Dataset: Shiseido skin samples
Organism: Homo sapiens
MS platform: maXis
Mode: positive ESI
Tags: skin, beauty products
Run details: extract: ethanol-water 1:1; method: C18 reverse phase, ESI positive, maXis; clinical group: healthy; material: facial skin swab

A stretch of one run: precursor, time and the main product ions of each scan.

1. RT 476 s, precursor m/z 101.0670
mass/charge	RelativeIntensity
101.069	100
99.529	38

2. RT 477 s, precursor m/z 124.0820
mass/charge	RelativeIntensity
104.071	100

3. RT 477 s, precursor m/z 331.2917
mass/charge	RelativeIntensity
313.293	100
218.935	77
150.063	73
141.105	51
329.190	49
207.139	43
284.809	42
242.847	39
190.012	31
282.155	29
314.289	28
190.779	27
306.906	25
314.171	22
191.154	16
190.927	11
220.106	11

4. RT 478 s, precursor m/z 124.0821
mass/charge	RelativeIntensity
124.086	100
97.072	5
107.061	4

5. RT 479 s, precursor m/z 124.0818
mass/charge	RelativeIntensity
80.046	100

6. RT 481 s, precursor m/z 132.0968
mass/charge	RelativeIntensity
86.094	100
111.015	69
115.960	69
98.960	62
116.967	37
96.990	12

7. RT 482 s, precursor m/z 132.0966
mass/charge	RelativeIntensity
117.958	100
86.095	96
132.100	92
109.017	44
125.958	41
90.054	36

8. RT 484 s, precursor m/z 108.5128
mass/charge	RelativeIntensity
99.512	100

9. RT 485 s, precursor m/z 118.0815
mass/charge	RelativeIntensity
118.087	100
117.976	15
117.956	12

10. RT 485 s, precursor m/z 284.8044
mass/charge	RelativeIntensity
279.908	100
262.865	57
261.880	56
225.075	48
82.944	40
260.216	40
241.127	36
182.893	33

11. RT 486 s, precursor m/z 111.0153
mass/charge	RelativeIntensity
109.017	100
100.010	37
88.007	33
98.960	20

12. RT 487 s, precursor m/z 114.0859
mass/charge	RelativeIntensity
114.090	100
110.016	54

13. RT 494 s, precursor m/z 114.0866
mass/charge	RelativeIntensity
98.388	100

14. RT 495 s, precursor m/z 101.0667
mass/charge	RelativeIntensity
101.070	100
98.017	22

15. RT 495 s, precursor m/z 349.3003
mass/charge	RelativeIntensity
331.308	100
329.885	37
162.902	29
281.874	19
339.086	17
321.989	4

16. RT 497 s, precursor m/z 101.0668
mass/charge	RelativeIntensity
101.069	100
100.076	9

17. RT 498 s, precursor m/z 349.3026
mass/charge	RelativeIntensity
331.307	100
284.824	23
332.323	20
208.068	6
327.991	6

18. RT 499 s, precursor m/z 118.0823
mass/charge	RelativeIntensity
118.086	100
118.112	16

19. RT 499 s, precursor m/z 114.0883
mass/charge	RelativeIntensity
114.092	100
107.962	10
97.694	3

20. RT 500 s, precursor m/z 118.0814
mass/charge	RelativeIntensity
115.965	100

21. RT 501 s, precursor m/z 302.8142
mass/charge	RelativeIntensity
162.906	100
249.866	32
160.913	29
214.963	27
230.897	26
174.090	25
254.910	25
263.872	25
176.977	21
262.891	21
180.913	20
194.867	20
190.098	19
284.906	16
285.809	14
287.064	14
279.904	12

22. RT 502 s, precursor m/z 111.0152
mass/charge	RelativeIntensity
88.021	100

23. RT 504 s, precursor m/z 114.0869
mass/charge	RelativeIntensity
114.094	100
114.133	35

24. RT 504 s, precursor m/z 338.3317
mass/charge	RelativeIntensity
321.310	100
195.100	81
125.099	69
319.286	58
321.132	57
111.123	51
184.890	51
300.803	50
126.025	49
226.212	46
323.130	45
163.145	39
187.080	35
207.025	23
159.920	14

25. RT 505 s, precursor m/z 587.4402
mass/charge	RelativeIntensity
585.660	100
585.363	96
461.239	95
190.896	90
284.205	80
585.550	72
175.126	68
248.865	68
272.262	63
507.220	58
117.090	57
458.782	50
372.234	38
166.159	21

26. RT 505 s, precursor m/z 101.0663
mass/charge	RelativeIntensity
101.068	100
100.109	28
100.073	24

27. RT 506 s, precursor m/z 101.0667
mass/charge	RelativeIntensity
101.070	100
100.072	9

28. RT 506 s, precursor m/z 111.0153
mass/charge	RelativeIntensity
109.014	100

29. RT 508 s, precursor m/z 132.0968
mass/charge	RelativeIntensity
132.100	100
115.959	54
101.012	53
86.095	49
87.084	33

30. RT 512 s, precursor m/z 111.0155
mass/charge	RelativeIntensity
98.002	100
100.011	79
92.944	57
92.960	54
93.960	47

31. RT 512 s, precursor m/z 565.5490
mass/charge	RelativeIntensity
310.312	100
282.277	72
283.279	67
309.307	44
327.334	39
299.308	37
281.293	33
522.739	30
284.821	28
222.905	26
175.130	25
233.176	22
115.071	22
391.754	22
539.809	22
531.862	21
251.185	20
450.263	19

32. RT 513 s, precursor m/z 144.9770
mass/charge	RelativeIntensity
144.981	100
121.962	18
131.961	18
103.954	14
103.098	14
143.069	13
131.073	13
122.966	10
123.963	3

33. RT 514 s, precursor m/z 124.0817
mass/charge	RelativeIntensity
83.065	100

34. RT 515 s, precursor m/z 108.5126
mass/charge	RelativeIntensity
108.523	100

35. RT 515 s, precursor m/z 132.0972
mass/charge	RelativeIntensity
132.101	100
86.098	31
109.014	17
115.963	9
93.955	7
120.110	2

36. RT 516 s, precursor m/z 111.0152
mass/charge	RelativeIntensity
108.516	100
99.512	71
100.507	42
81.519	33
97.510	24
90.504	18
109.512	10
93.562	4

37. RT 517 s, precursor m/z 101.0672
mass/charge	RelativeIntensity
101.069	100
100.111	27
100.067	18

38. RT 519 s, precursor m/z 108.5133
mass/charge	RelativeIntensity
101.606	100

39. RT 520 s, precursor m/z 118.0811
mass/charge	RelativeIntensity
108.515	100

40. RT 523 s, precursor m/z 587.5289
mass/charge	RelativeIntensity
155.178	100
291.147	81
291.217	81
190.890	73
400.727	62
355.229	60
117.088	57
542.715	54
226.101	49
251.082	40
426.773	37
506.650	37
439.100	33
188.097	26
569.174	26
381.955	19
379.358	14

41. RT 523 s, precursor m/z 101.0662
mass/charge	RelativeIntensity
101.069	100
88.840	3

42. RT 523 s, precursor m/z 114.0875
mass/charge	RelativeIntensity
114.090	100
80.188	11

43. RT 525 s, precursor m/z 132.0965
mass/charge	RelativeIntensity
86.095	100
85.077	52
97.951	36

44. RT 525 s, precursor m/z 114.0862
mass/charge	RelativeIntensity
114.092	100
113.074	20

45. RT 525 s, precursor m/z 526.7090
mass/charge	RelativeIntensity
190.902	100
509.452	31
520.590	27
190.940	25
438.828	20
391.176	20
524.486	20
173.159	18
191.897	16
158.115	15
287.812	5
462.475	5

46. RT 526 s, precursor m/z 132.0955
mass/charge	RelativeIntensity
86.099	100
115.961	31

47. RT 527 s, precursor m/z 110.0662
mass/charge	RelativeIntensity
110.067	100
100.015	18
91.938	18

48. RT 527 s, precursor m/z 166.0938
mass/charge	RelativeIntensity
126.081	100
124.084	87

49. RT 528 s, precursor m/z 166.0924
mass/charge	RelativeIntensity
124.086	100
150.102	38
107.007	30
158.136	6

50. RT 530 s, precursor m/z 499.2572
mass/charge	RelativeIntensity
497.381	100
432.725	64
179.991	56
284.807	55
188.902	54
302.847	50
441.292	50
271.110	49
196.134	49
383.327	41
482.382	40
163.905	38
196.867	38
312.844	36
479.392	29
414.769	24
240.879	24
442.805	24

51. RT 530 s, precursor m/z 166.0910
mass/charge	RelativeIntensity
149.072	100
124.084	75
81.065	71
124.103	71
149.089	69
95.059	63
126.087	47

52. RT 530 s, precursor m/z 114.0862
mass/charge	RelativeIntensity
114.092	100
114.050	14
113.069	14

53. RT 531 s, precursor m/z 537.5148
mass/charge	RelativeIntensity
282.279	100
281.294	23
299.305	14
283.280	14
215.100	5
300.310	4
204.090	3
535.463	3
282.331	3

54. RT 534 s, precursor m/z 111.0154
mass/charge	RelativeIntensity
106.016	100
101.115	88

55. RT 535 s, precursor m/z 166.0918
mass/charge	RelativeIntensity
166.095	100
124.088	24

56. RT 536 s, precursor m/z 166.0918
mass/charge	RelativeIntensity
124.085	100
126.125	64
125.083	47

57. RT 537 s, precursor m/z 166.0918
mass/charge	RelativeIntensity
124.086	100
123.090	92
125.083	63
149.091	63
107.063	61
148.087	50

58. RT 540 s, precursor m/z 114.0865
mass/charge	RelativeIntensity
114.089	100
114.055	18
114.470	8
114.358	5

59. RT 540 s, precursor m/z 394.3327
mass/charge	RelativeIntensity
128.147	100
282.221	96
322.255	78
138.905	74
308.995	69
301.122	60
226.959	56
297.201	51
327.396	16

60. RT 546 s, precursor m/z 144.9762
mass/charge	RelativeIntensity
121.965	100

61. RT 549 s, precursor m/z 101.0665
mass/charge	RelativeIntensity
91.539	100

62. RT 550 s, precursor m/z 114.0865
mass/charge	RelativeIntensity
114.090	100
96.081	22

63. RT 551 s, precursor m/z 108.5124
mass/charge	RelativeIntensity
76.931	100

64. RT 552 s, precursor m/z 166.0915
mass/charge	RelativeIntensity
166.095	100
126.087	19
85.038	18
137.970	18
124.085	18
126.102	17
137.998	15

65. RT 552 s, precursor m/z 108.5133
mass/charge	RelativeIntensity
108.519	100
108.079	98
108.059	87

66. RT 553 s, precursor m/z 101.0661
mass/charge	RelativeIntensity
101.070	100

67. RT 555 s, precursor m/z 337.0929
mass/charge	RelativeIntensity
90.975	100
142.118	91
208.909	73
296.124	66
249.162	56
278.208	56
218.868	47
301.861	18

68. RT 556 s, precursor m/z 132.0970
mass/charge	RelativeIntensity
132.100	100
86.097	45
126.964	32
118.960	28
120.965	28
115.964	18
86.120	12
120.004	5

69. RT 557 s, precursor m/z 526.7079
mass/charge	RelativeIntensity
190.900	100
324.810	22
208.914	21
191.911	21
209.912	16
235.163	16
291.832	15
162.051	15
192.908	12
242.845	12
468.991	11
192.900	9
355.897	7
504.988	6
489.879	5
292.153	4

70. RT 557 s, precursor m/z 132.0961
mass/charge	RelativeIntensity
86.098	100
119.959	75
87.099	71

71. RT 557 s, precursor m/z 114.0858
mass/charge	RelativeIntensity
96.078	100

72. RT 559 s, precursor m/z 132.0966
mass/charge	RelativeIntensity
86.094	100
91.962	58
111.018	53
112.016	44
114.955	39

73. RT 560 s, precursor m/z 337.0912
mass/charge	RelativeIntensity
311.156	100
208.906	70
97.014	66
190.898	59
279.081	47
335.298	26

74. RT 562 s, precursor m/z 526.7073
mass/charge	RelativeIntensity
190.904	100
223.125	27
302.088	20
378.149	19
191.901	18
258.154	18
258.262	15
337.107	13
443.901	12
465.380	12
118.945	7
344.833	5
